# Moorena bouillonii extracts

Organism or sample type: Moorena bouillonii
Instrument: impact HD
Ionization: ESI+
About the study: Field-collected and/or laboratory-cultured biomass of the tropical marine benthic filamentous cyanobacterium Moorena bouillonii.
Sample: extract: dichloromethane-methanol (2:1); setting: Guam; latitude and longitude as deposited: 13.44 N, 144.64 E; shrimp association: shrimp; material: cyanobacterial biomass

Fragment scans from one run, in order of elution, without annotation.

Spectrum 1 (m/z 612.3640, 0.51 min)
134.071 535
135.076 48
148.088 999
149.092 114
150.068 128
151.070 23
165.032 37
180.080 65
194.098 69
196.078 350
197.082 32
238.128 483
239.133 50
276.147 262
277.147 56
347.225 565
348.227 134
373.201 24
375.221 458
376.225 119
529.294 33
612.363 144

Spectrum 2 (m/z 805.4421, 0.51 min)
88.045 26
150.069 30
178.102 999
179.106 133
194.062 28
238.130 22
277.179 41
305.176 53
326.128 47
373.205 74
376.213 31
386.191 22
387.189 31
391.252 52
419.247 79
420.246 31
483.245 34
501.256 269
502.260 102
503.260 23
596.331 43
805.442 129

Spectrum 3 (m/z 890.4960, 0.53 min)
100.083 186
178.102 999
179.106 147
210.095 165
307.156 105
320.177 91
325.166 139
391.252 697
392.252 152
405.230 133
419.249 299
420.254 120
440.250 171
566.319 224
567.329 104
635.343 162
637.359 199
663.375 823
664.377 337
872.485 228
873.485 123
890.494 446

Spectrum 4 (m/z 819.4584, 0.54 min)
150.069 284
164.086 289
178.103 999
179.105 125
224.110 122
238.127 253
306.159 188
359.188 167
373.206 447
374.204 103
377.236 345
378.240 136
391.253 256
405.233 568
406.235 212
415.215 163
419.249 475
420.252 75
554.322 127
582.317 694
583.321 310
819.458 269

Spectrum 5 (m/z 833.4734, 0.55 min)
150.068 215
178.102 556
179.105 84
196.078 33
224.111 35
238.128 217
239.130 32
320.174 85
373.204 901
374.207 229
391.252 523
392.255 125
415.216 229
416.219 63
419.249 999
420.252 261
421.254 48
568.338 31
596.332 607
597.336 268
598.337 50
833.474 65

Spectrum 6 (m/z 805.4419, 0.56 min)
88.045 97
150.069 53
164.085 613
165.089 86
178.102 524
179.104 59
194.062 100
222.059 97
238.127 72
277.178 205
298.131 53
305.174 138
326.129 239
376.215 208
377.220 58
386.188 87
420.245 73
483.246 130
501.256 999
502.260 311
503.262 56
805.441 203

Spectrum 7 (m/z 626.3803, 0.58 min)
133.064 18
148.089 999
149.092 100
150.068 60
165.032 19
194.098 91
196.078 107
238.128 137
239.131 24
290.162 52
361.240 277
362.243 83
373.205 18
389.236 226
390.238 60
478.989 15
541.007 45
559.020 16
622.029 13
623.031 392
624.034 99
626.379 87

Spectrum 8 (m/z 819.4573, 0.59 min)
88.044 26
163.077 15
178.102 999
179.105 131
194.062 27
222.059 18
238.129 18
291.195 36
319.191 44
326.128 58
327.131 14
368.176 11
386.189 34
390.231 41
434.258 15
483.246 33
484.251 10
501.256 326
502.259 104
503.262 20
801.445 18
819.456 120

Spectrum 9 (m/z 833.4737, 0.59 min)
150.068 194
178.102 525
179.105 46
196.078 42
224.112 53
238.128 189
320.175 83
373.204 954
374.208 218
375.209 28
391.252 519
392.256 129
415.216 250
416.220 54
419.248 999
420.251 255
421.255 52
568.338 40
596.332 619
597.336 255
598.339 58
833.472 62

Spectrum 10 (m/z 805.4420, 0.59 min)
88.045 121
150.068 63
164.085 749
165.089 78
178.103 91
194.062 109
222.059 106
277.177 245
298.133 48
305.174 126
326.129 230
327.130 72
368.177 63
376.216 203
386.188 130
420.242 53
483.247 141
501.256 999
502.259 343
503.263 57
787.433 46
805.443 182

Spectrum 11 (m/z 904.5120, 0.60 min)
178.102 938
179.106 112
238.129 187
306.158 91
353.197 134
377.236 505
378.240 137
391.251 121
405.233 243
419.250 162
426.233 103
552.305 176
566.326 122
623.346 186
624.342 83
649.359 999
650.362 387
651.366 116
667.368 172
886.498 159
887.504 108
904.511 375

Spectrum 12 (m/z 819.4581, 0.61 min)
88.045 27
150.067 11
163.077 14
178.102 999
179.105 125
194.062 24
222.059 22
238.128 18
291.195 27
319.190 40
326.128 52
327.132 11
368.178 14
386.188 35
390.231 31
434.259 18
483.246 30
501.256 277
502.259 88
503.262 14
801.449 15
819.457 98

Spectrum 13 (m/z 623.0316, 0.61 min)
148.089 303
238.127 48
289.931 56
331.943 99
351.951 69
353.946 39
361.240 100
389.237 77
393.964 183
413.971 123
415.966 124
455.983 140
457.979 48
475.990 178
477.986 328
478.982 37
540.004 865
541.007 102
558.015 283
623.032 999

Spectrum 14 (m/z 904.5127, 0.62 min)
178.102 816
179.106 97
238.128 116
306.158 113
353.199 214
377.236 560
378.240 97
391.254 115
405.232 226
419.249 139
426.233 118
502.288 143
552.305 154
566.320 114
623.345 255
649.360 999
650.363 427
651.365 85
667.371 141
886.495 178
887.504 123
904.512 351

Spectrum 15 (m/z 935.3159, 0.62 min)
85.057 17
100.083 999
101.086 78
171.986 14
196.023 17
207.015 14
214.035 30
267.192 15
327.218 23
367.034 14
555.100 22
591.078 30
593.070 20
827.283 18
828.279 14
829.278 14
899.339 409
900.340 183
901.338 187
902.339 77
903.340 19
935.315 481

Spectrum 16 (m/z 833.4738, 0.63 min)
150.068 166
161.038 98
178.102 999
179.106 126
222.097 88
238.128 105
320.176 64
326.127 67
373.202 594
374.206 192
391.252 331
415.217 97
416.221 67
419.248 785
420.253 215
483.251 84
501.256 170
502.259 52
596.333 469
597.333 257
598.335 57
774.398 163

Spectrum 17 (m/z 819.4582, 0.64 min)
88.045 29
150.068 12
163.077 14
178.102 999
179.106 127
194.062 27
222.059 23
238.128 20
291.195 27
319.191 36
326.128 59
327.133 12
368.178 12
386.191 29
390.231 35
434.260 12
483.245 37
501.256 265
502.259 92
503.263 13
801.445 17
819.457 89

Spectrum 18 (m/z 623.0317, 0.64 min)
148.089 75
289.930 55
290.915 37
331.944 98
351.951 73
353.948 41
393.963 168
413.970 111
415.966 104
455.982 148
457.979 49
475.989 168
477.985 316
478.986 38
540.004 883
541.008 93
558.015 258
623.032 999

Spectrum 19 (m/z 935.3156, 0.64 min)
85.057 16
100.083 999
101.086 69
171.986 10
196.025 15
214.035 25
267.192 13
327.217 20
367.034 13
555.102 23
591.078 22
592.078 11
593.076 21
827.278 20
829.280 11
899.339 352
900.341 175
901.338 172
902.342 66
903.338 19
935.315 420

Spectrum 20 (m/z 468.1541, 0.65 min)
100.083 999
101.086 58
107.057 236
108.061 36
115.003 40
135.054 36
140.082 52
143.037 58
153.972 40
171.036 54
171.986 199
178.012 32
196.023 635
197.027 86
198.024 34
214.036 714
215.040 80
312.984 34
356.129 52
367.033 220
368.038 40
385.043 81

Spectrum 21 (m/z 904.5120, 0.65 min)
164.085 247
178.103 225
238.128 178
245.112 154
289.142 155
306.158 153
307.155 238
353.198 235
377.235 275
405.230 244
458.259 180
474.292 357
502.288 595
503.291 189
552.305 154
621.367 160
623.344 187
649.361 999
650.362 384
886.501 261
887.504 183
904.514 245

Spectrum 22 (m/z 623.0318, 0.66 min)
269.924 37
289.931 72
290.916 39
291.927 38
329.948 39
331.944 114
333.941 38
351.952 88
353.947 42
373.958 39
393.964 216
395.960 42
413.970 127
415.967 132
455.982 195
457.978 51
475.990 202
477.986 352
540.004 915
541.007 94
558.016 287
623.032 999

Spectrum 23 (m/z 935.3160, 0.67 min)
85.057 20
100.083 999
101.087 68
171.985 10
196.023 17
214.037 33
267.193 11
327.221 15
555.101 24
557.094 10
591.079 24
593.074 16
827.283 19
839.316 12
863.257 11
899.339 346
900.341 177
901.338 167
902.339 74
903.336 19
935.315 395

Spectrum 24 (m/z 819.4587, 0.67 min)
88.045 29
178.102 999
179.105 143
194.063 25
222.057 19
238.128 24
291.196 40
298.134 11
319.191 43
326.128 59
327.136 15
386.188 40
390.232 40
391.237 18
434.257 18
483.243 25
501.256 285
502.259 107
503.265 16
801.450 14
802.449 12
819.458 93

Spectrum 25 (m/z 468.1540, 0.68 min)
85.058 37
88.984 31
100.083 999
101.085 43
105.041 36
107.057 185
115.003 38
140.082 29
143.039 82
153.068 28
171.986 168
196.024 487
197.026 54
214.036 518
215.038 77
216.033 40
312.983 31
347.127 27
356.129 54
367.033 172
368.037 42
385.045 48

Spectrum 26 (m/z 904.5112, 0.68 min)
164.085 247
238.127 136
289.141 195
306.160 151
307.154 207
353.198 247
377.239 323
405.234 210
458.262 162
474.294 471
475.295 123
502.289 750
503.289 263
552.307 114
621.368 171
623.344 203
624.349 123
649.361 999
650.361 452
886.506 386
887.508 225
904.512 258

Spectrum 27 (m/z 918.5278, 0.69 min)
178.102 732
179.105 96
238.128 107
320.175 101
327.160 74
353.198 151
391.252 685
392.255 170
419.248 261
420.252 57
440.249 120
566.321 181
567.323 67
637.361 212
638.364 93
663.377 999
664.379 416
665.383 98
681.387 72
900.517 158
901.521 89
918.527 230

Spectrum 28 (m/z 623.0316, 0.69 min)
289.931 46
331.944 84
351.951 66
393.963 159
413.970 110
415.967 104
455.983 150
457.979 49
475.989 170
477.985 321
540.004 799
541.007 98
558.015 263
623.032 999

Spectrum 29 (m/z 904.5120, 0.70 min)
164.085 288
178.103 144
238.129 130
245.117 93
261.147 97
289.144 194
307.153 111
353.197 235
377.236 416
405.230 205
458.260 104
474.292 328
475.291 180
502.287 558
503.293 227
621.366 218
623.344 175
649.361 999
650.361 277
886.496 366
887.508 118
904.514 211

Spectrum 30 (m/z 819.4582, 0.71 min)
88.045 20
135.056 22
178.102 999
179.105 130
194.061 25
291.192 36
292.201 17
319.194 34
324.115 22
326.129 43
386.187 22
387.187 17
390.232 46
391.236 18
442.224 23
483.246 20
501.254 310
502.266 63
503.262 31
622.004 24
819.459 91

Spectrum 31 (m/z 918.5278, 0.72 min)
178.102 791
179.106 92
238.128 113
320.175 104
327.161 72
353.198 167
391.252 733
392.256 181
419.248 256
420.252 66
440.248 146
566.320 178
567.323 64
637.360 219
638.364 81
663.376 999
664.378 443
665.382 107
681.386 80
900.516 166
901.519 91
918.528 196

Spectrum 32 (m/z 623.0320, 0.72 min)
269.923 41
289.931 61
290.915 37
331.944 97
351.951 73
393.963 187
413.970 120
415.966 107
455.984 160
457.978 50
475.990 185
477.985 320
540.004 867
541.006 96
558.015 271
623.031 999

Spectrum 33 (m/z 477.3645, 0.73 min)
95.055 20
100.083 11
109.074 15
120.054 20
136.051 56
168.081 69
178.101 23
185.109 52
186.128 17
234.168 17
262.168 25
263.170 9
313.228 10
321.206 65
329.182 12
350.260 623
351.264 152
352.265 23
363.289 43
364.303 14
433.376 17
477.365 999

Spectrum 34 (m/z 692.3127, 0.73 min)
111.051 15
134.071 100
150.068 25
173.064 16
188.089 39
222.097 16
226.085 23
232.081 999
233.083 142
234.084 18
250.093 34
282.114 25
300.122 20
308.117 37
309.118 24
387.172 20
443.210 12
461.215 135
462.220 30
540.010 17
602.019 25
622.029 23

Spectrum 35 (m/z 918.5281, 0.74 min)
178.102 937
179.105 104
224.110 74
238.129 120
320.175 114
327.160 84
353.199 177
391.253 796
392.256 167
419.248 281
420.251 71
440.248 165
566.322 202
567.323 59
637.360 247
638.364 86
663.377 999
664.378 446
665.379 101
900.515 186
901.519 113
918.529 186

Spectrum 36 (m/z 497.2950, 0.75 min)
341.174 15
343.190 192
344.192 44
345.196 7
361.200 44
362.205 10
495.279 57
497.295 999

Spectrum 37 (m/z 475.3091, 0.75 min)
95.056 27
109.073 59
127.086 31
136.051 487
137.053 31
153.079 123
168.081 999
169.084 114
185.109 615
186.111 79
214.036 20
262.167 19
289.179 17
319.190 30
321.206 621
322.210 135
323.209 15
339.218 183
340.221 36
350.260 341
351.264 63
363.292 17

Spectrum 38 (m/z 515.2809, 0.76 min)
105.040 57
106.045 36
109.072 16
148.991 19
168.080 18
185.024 18
361.202 33
384.247 35
385.248 103
386.253 45
398.277 24
512.310 44
512.354 297
513.272 38
513.315 22
513.359 64
515.281 999

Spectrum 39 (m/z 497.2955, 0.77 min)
341.174 9
343.190 186
344.193 41
359.186 9
361.201 137
362.205 25
363.208 5
495.279 33
497.296 999

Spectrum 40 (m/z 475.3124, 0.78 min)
95.056 17
108.053 22
109.073 74
125.071 19
127.085 36
136.051 509
137.054 63
153.079 147
154.082 16
168.081 999
169.083 131
185.108 679
186.111 67
289.175 20
303.194 18
319.189 22
321.207 506
322.209 136
339.218 297
340.221 75
350.261 153
351.263 39

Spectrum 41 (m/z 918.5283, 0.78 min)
178.103 611
179.106 89
224.112 59
238.129 123
320.177 122
353.196 151
391.253 669
392.258 105
419.245 199
420.255 113
440.249 141
566.320 147
567.322 99
637.361 210
638.362 73
663.376 999
664.379 382
665.384 106
681.384 98
900.513 182
901.517 84
918.530 214

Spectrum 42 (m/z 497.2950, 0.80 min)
341.174 10
343.189 163
344.193 42
359.185 6
361.202 151
362.205 25
495.279 47
497.295 999

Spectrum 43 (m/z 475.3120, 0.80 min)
95.055 18
109.074 67
125.070 25
127.086 38
136.051 438
137.055 45
153.079 132
155.084 21
168.080 999
169.085 73
185.109 628
186.112 74
289.177 14
307.189 14
319.190 17
321.207 390
322.211 95
337.205 17
339.217 325
340.221 90
350.259 109
351.266 18

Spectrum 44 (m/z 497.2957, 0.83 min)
341.175 9
343.190 137
344.193 30
359.185 17
361.202 203
362.205 53
363.211 6
495.281 40
497.295 999

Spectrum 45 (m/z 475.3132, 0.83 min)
108.053 16
109.072 72
127.086 48
136.051 501
137.054 42
153.077 77
154.081 22
155.082 18
167.094 17
168.080 999
169.084 120
185.108 558
186.112 90
289.169 17
319.197 20
321.207 306
322.211 59
337.201 17
339.218 468
340.221 131
341.221 18
350.260 65

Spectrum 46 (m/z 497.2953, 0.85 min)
105.040 11
135.058 7
327.155 8
343.191 100
344.192 68
345.160 10
345.199 24
359.183 13
360.192 10
361.202 221
362.204 55
437.188 11
494.269 7
495.281 61
497.295 999

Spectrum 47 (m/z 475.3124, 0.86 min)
105.041 39
109.073 92
119.059 31
127.084 53
136.051 440
137.056 95
150.067 31
153.078 95
168.080 999
169.083 97
185.109 553
186.112 109
321.121 33
321.208 192
322.207 116
323.219 70
337.205 37
339.219 479
340.225 84
350.256 51
351.270 30
473.256 34

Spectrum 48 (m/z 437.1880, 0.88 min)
100.083 106
114.101 26
130.975 21
135.058 16
303.110 27
352.162 31
353.161 16
435.295 21
437.188 999

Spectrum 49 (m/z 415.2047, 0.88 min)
91.025 49
100.081 57
105.042 53
107.058 60
117.042 40
119.059 999
120.062 117
133.039 35
135.056 215
164.082 38
175.087 30
266.126 73
387.203 66

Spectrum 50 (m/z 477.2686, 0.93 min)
105.042 14
107.062 7
125.071 7
135.053 11
136.049 9
168.081 41
169.075 7
185.112 14
272.182 8
308.167 40
310.161 8
321.170 13
323.221 11
324.224 7
327.159 24
341.170 17
343.189 127
344.189 21
353.191 8
474.285 11
475.252 49
477.268 999

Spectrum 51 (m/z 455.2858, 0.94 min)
79.022 102
91.025 72
95.021 35
105.042 57
107.056 73
108.053 32
135.057 45
136.051 307
137.057 28
153.080 52
168.081 999
169.084 133
185.110 252
186.113 33
297.121 31
321.210 165
322.207 32
421.124 25

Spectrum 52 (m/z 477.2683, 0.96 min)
136.052 13
148.014 10
168.082 33
185.110 17
308.164 34
321.155 47
322.160 18
327.152 11
343.191 105
344.189 28
345.180 11
353.185 42
448.264 49
475.256 33
477.268 999

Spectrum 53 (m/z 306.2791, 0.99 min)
83.054 21
100.082 13
125.082 99
126.084 9
142.109 76
143.113 5
207.168 9
224.196 130
225.199 13
306.279 999

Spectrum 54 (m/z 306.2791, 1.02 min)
83.054 22
100.083 24
125.081 112
126.084 13
136.052 6
142.109 80
168.081 6
179.973 7
207.169 11
207.970 10
224.195 151
225.199 30
306.279 999

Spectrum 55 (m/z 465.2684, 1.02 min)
136.054 12
168.083 9
185.108 19
230.049 6
291.079 13
299.138 6
328.162 12
329.175 115
330.178 22
343.190 212
344.193 44
462.348 10
463.254 19
463.327 6
465.268 999

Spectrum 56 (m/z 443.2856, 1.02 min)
91.024 10
93.039 16
95.056 21
108.052 27
124.051 10
136.050 571
137.054 73
153.080 112
154.084 10
168.081 999
169.082 134
185.108 441
186.111 52
275.162 13
289.177 34
307.190 278
308.195 58
317.153 12
321.207 201
322.210 35
354.220 12

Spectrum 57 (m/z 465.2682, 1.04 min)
136.053 9
168.082 16
185.108 9
196.022 10
291.078 6
299.140 18
309.211 6
315.115 7
329.173 131
330.178 39
331.180 6
341.174 7
343.190 191
344.193 43
462.303 9
463.247 24
465.268 999

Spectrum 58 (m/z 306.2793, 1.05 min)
83.055 6
93.039 6
100.084 12
105.042 7
125.081 104
126.086 9
136.051 8
142.110 58
143.115 7
168.079 21
179.972 10
207.167 21
224.196 133
225.198 11
306.279 999

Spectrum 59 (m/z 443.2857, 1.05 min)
67.020 17
95.056 15
108.053 26
136.051 570
137.054 56
153.079 124
154.085 32
167.097 14
168.080 999
169.084 154
170.083 13
185.109 485
186.113 61
275.160 16
281.130 13
289.177 39
299.143 19
307.191 257
308.190 45
317.155 23
321.207 247
322.209 30

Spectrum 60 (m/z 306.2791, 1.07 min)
83.053 27
93.041 6
95.054 6
100.083 36
101.082 6
105.043 8
107.055 6
119.058 7
125.082 99
126.084 5
136.050 11
142.109 78
143.113 5
179.973 6
207.971 10
224.195 122
225.197 17
306.279 999

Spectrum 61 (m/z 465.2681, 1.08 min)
124.064 10
168.081 11
185.112 14
318.156 10
329.173 130
330.176 35
343.192 161
344.193 43
426.230 10
462.306 33
463.353 10
465.268 999

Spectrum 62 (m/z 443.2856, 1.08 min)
95.055 28
108.054 30
109.074 19
123.056 20
136.051 547
137.054 49
150.066 19
153.080 85
154.080 21
168.080 999
169.083 86
185.108 513
186.113 76
275.163 26
290.177 20
307.189 257
308.192 42
317.152 33
321.206 261
322.213 39
325.142 19
355.208 18

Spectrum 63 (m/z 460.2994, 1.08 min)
105.043 30
136.054 15
168.081 13
232.134 24
307.194 13
317.143 20
323.227 13
329.166 25
343.199 21
388.242 12
400.272 12
426.227 13
430.284 13
458.241 34
460.299 999
